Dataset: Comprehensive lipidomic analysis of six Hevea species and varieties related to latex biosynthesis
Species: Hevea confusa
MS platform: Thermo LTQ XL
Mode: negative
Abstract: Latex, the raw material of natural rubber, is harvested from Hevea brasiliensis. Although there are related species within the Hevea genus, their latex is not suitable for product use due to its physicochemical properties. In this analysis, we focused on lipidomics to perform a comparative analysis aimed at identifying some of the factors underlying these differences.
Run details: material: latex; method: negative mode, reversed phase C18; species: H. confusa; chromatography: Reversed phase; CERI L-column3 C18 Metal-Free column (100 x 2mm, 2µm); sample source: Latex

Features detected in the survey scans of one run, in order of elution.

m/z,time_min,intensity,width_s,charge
529.2,2.81,2.6e3,8,-
1262.7,2.86,2.2e3,12,-
250.2,2.94,2.4e3,36,-
233.2,2.99,8.2e3,34,-
1163.0,3.02,1.7e3,9,-
249.1,3.09,1.3e4,10,-
1262.6,3.09,2.5e3,7,-
249.1,3.19,1.5e4,13,-
250.1,3.30,2.0e3,19,-
233.2,3.31,8.4e3,18,-
1106.1,3.31,3.2e3,90,-
1146.0,3.34,3.0e3,106,-
880.4,3.43,2.6e3,8,-
1262.7,3.74,2.6e3,44,-
250.1,3.74,2.2e3,10,-
233.2,3.77,7.2e3,42,-
544.1,3.78,2.6e3,18,-
1122.3,3.88,2.8e3,25,-
387.0,3.88,1.7e3,7,-
544.1,4.10,2.9e3,11,-
215.1,4.16,1.3e3,9,-
880.4,4.18,2.2e3,18,-
1122.3,4.24,2.6e3,6,-
1122.3,4.46,2.7e3,9,-
1190.6,4.49,2.6e3,7,-
233.2,4.50,6.5e3,11,-
387.0,4.53,2.5e3,15,-
544.1,4.54,2.2e3,4,-
1262.7,4.58,2.7e3,13,-
250.2,4.61,2.3e3,13,-
1190.6,4.64,2.2e3,14,-
1106.1,4.75,3.3e3,133,-
544.0,4.75,2.2e3,6,-
210.9,4.75,1.5e3,15,-
502.1,4.82,2.1e3,17,-
249.1,4.87,1.7e4,171,1
643.1,4.92,1.9e3,23,-
233.2,4.93,9.1e3,7,-
1146.0,4.93,2.9e3,86,-
502.1,5.23,1.7e3,4,-
